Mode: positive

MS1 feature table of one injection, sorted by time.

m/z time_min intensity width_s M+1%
649.645 15.70 8.7e1 4 -
384.350 15.70 7.4e1 10 -
273.174 15.70 5.1e1 11 -
489.413 15.70 1.3e2 10 -
541.555 15.70 1.3e2 3 -
609.608 15.70 1.3e2 12 -
543.460 15.70 1.1e2 6 -
712.653 15.70 8.9e1 4 -
669.584 15.70 7.1e1 4 -
352.303 15.70 5.2e1 5 -
543.573 15.70 3.9e1 5 -
599.530 15.71 1.3e2 6 -
555.564 15.71 1.2e2 12 -
669.293 15.71 1.1e2 6 54
678.684 15.71 1.1e2 4 -
528.550 15.71 8.9e1 25 -
675.650 15.71 8.3e1 3 -
419.340 15.71 8.1e1 13 -
443.339 15.71 8.0e1 5 -
397.346 15.71 7.6e1 15 -
631.590 15.72 1.2e2 7 -
514.534 15.72 1.0e2 42 -
702.696 15.72 6.6e1 4 -
718.715 15.72 4.8e1 6 -
378.315 15.72 4.3e1 6 -
732.718 15.72 4.1e1 5 -
744.579 15.72 3.9e1 5 -
542.457 15.73 1.7e2 7 -
499.509 15.73 1.1e2 5 -
597.607 15.73 9.8e1 8 -
568.461 15.73 7.9e1 6 -
353.290 15.73 7.2e1 8 -
760.576 15.73 6.2e1 5 -
639.661 15.73 5.4e1 4 -
624.638 15.74 1.7e2 15 -
445.338 15.74 1.4e2 9 -
640.571 15.74 1.0e2 3 -
540.438 15.74 8.6e1 3 -
415.307 15.74 6.7e1 9 -
394.351 15.74 6.2e1 5 -
728.692 15.74 5.7e1 3 -
470.371 15.74 4.3e1 3 -
313.239 15.74 4.1e1 4 -
488.419 15.75 1.1e2 5 -
485.490 15.75 8.3e1 8 -
366.322 15.75 8.1e1 9 -
692.697 15.75 8.1e1 7 -
702.683 15.75 7.5e1 5 -
397.350 15.75 6.6e1 5 -
457.465 15.75 5.3e1 6 -
653.678 15.75 5.1e1 3 -
453.414 15.75 1.5e2 24 -
475.396 15.75 1.3e2 4 -
647.623 15.75 1.2e2 10 -
700.655 15.75 8.3e1 9 -
696.617 15.75 8.0e1 11 -
556.578 15.75 8.0e1 11 -
341.290 15.75 6.4e1 7 -
432.360 15.75 4.6e1 5 -
491.434 15.76 1.4e2 17 -
615.564 15.76 1.2e2 6 -
459.365 15.76 1.2e2 10 -
657.587 15.76 9.5e1 8 -
673.633 15.76 8.0e1 7 -
570.596 15.76 7.5e1 6 -
419.333 15.76 7.3e1 5 -
245.886 15.76 4.1e1 10 -
619.591 15.77 1.5e2 27 -
626.566 15.77 1.5e2 10 -
503.435 15.77 1.5e2 12 -
674.641 15.77 1.4e2 8 62
463.400 15.77 1.3e2 15 -
487.391 15.77 1.2e2 7 -
639.655 15.77 8.4e1 9 -
746.556 15.77 8.2e1 8 -
442.437 15.77 7.8e1 7 -
740.675 15.77 6.5e1 5 -
429.323 15.77 6.2e1 4 -
525.413 15.77 5.9e1 5 -
384.358 15.77 4.5e1 4 -
489.408 15.78 1.4e2 7 -
654.593 15.78 1.2e2 14 -
746.566 15.78 9.1e1 17 -
282.280 15.78 7.6e1 3 -
407.338 15.78 6.8e1 13 -
691.675 15.78 6.5e1 6 -
747.556 15.78 6.3e1 5 -
393.320 15.78 6.3e1 13 -
678.254 15.78 5.4e1 6 -
791.570 15.78 4.9e1 5 -
273.169 15.78 4.7e1 5 -
483.470 15.79 1.6e2 4 -
688.671 15.79 1.0e2 12 -
393.226 15.79 8.1e1 4 -
641.564 15.79 8.0e1 2 -
472.379 15.79 6.7e1 7 -
700.536 15.79 6.2e1 5 -
420.354 15.79 6.1e1 8 -
722.631 15.79 6.0e1 5 -
413.378 15.79 5.9e1 3 -
339.276 15.79 5.7e1 14 -
653.670 15.79 5.4e1 2 -
354.195 15.79 5.4e1 3 -
732.727 15.79 4.3e1 7 -
438.394 15.80 1.8e2 87 -
542.451 15.80 1.7e2 5 -
529.438 15.80 1.6e2 29 -
423.363 15.80 1.5e2 33 -
557.472 15.80 1.2e2 3 -
469.452 15.80 1.2e2 13 -
474.402 15.80 1.2e2 10 -
486.405 15.80 1.1e2 13 -
527.428 15.80 1.0e2 9 -
655.575 15.80 9.9e1 4 -
434.372 15.80 9.6e1 38 -
659.514 15.80 7.5e1 7 -
469.355 15.80 7.4e1 7 -
694.615 15.80 7.3e1 6 -
349.281 15.80 6.1e1 5 -
660.489 15.80 5.8e1 3 -
595.478 15.80 5.7e1 8 -
291.255 15.80 5.7e1 7 -
705.539 15.80 5.7e1 5 -
149.029 15.80 5.6e1 67 -
631.469 15.80 5.0e1 3 -
730.710 15.80 4.8e1 6 -
408.931 15.81 1.9e2 6 28
490.439 15.81 1.8e2 8 -
541.547 15.81 1.6e2 14 -
406.934 15.81 1.6e2 7 29
447.367 15.81 1.6e2 35 -
599.520 15.81 1.5e2 9 -
702.543 15.81 1.3e2 20 60
462.406 15.81 1.3e2 81 -
391.296 15.81 1.1e2 13 -
353.291 15.81 9.7e1 13 -
469.370 15.81 8.4e1 5 -
616.457 15.81 8.3e1 10 -
365.291 15.81 8.3e1 17 -
497.384 15.81 6.7e1 5 -
790.587 15.81 5.8e1 3 -
607.430 15.81 5.6e1 5 -
806.544 15.81 4.8e1 3 -
720.718 15.81 4.5e1 4 -
603.553 15.81 1.8e2 4 -
424.375 15.81 1.6e2 29 -
621.605 15.81 1.6e2 19 -
463.395 15.81 1.4e2 3 -
487.383 15.81 1.4e2 4 -
668.609 15.81 1.2e2 13 -
513.519 15.81 1.2e2 24 -
433.353 15.81 1.2e2 30 -
512.405 15.81 1.1e2 7 -
391.290 15.81 1.1e2 7 -
500.422 15.81 1.0e2 15 -
651.654 15.81 9.0e1 6 -
363.282 15.81 9.0e1 7 -
367.313 15.81 7.0e1 2 -
341.286 15.81 6.8e1 15 -
486.502 15.81 6.5e1 14 -
706.715 15.81 6.4e1 6 -
432.352 15.81 5.9e1 4 -
674.493 15.81 5.0e1 5 -
414.396 15.81 4.6e1 3 -
587.521 15.82 1.6e2 4 -
698.621 15.82 1.2e2 18 -
335.281 15.82 1.1e2 9 -
597.502 15.82 9.7e1 19 -
726.643 15.82 7.8e1 5 -
354.293 15.82 7.1e1 7 -
679.689 15.82 6.3e1 12 -
102.091 15.82 5.9e1 7 -
472.497 15.82 5.7e1 8 -
355.300 15.82 5.7e1 7 -
760.555 15.82 5.0e1 6 -
464.419 15.83 1.7e2 53 -
638.649 15.83 1.6e2 9 -
664.659 15.83 1.6e2 14 -
623.625 15.83 1.3e2 8 -
411.364 15.83 1.2e2 32 -
455.425 15.83 1.1e2 8 -
702.681 15.83 8.8e1 17 -
351.276 15.83 7.2e1 12 -
708.638 15.83 7.1e1 5 -
715.691 15.83 5.1e1 4 -
672.631 15.84 1.3e2 7 -
422.371 15.84 1.1e2 76 -
485.495 15.84 9.6e1 13 -
716.700 15.84 7.4e1 4 -
394.345 15.84 6.7e1 9 -
402.303 15.84 5.2e1 8 -
774.599 15.84 4.2e1 4 -
491.433 15.85 1.6e2 6 -
609.607 15.85 1.6e2 11 -
692.649 15.85 1.5e2 5 -
635.622 15.85 1.4e2 37 -
649.630 15.85 1.3e2 11 -
686.646 15.85 1.0e2 10 -
554.446 15.85 8.8e1 4 -
142.995 15.85 4.6e1 10 -
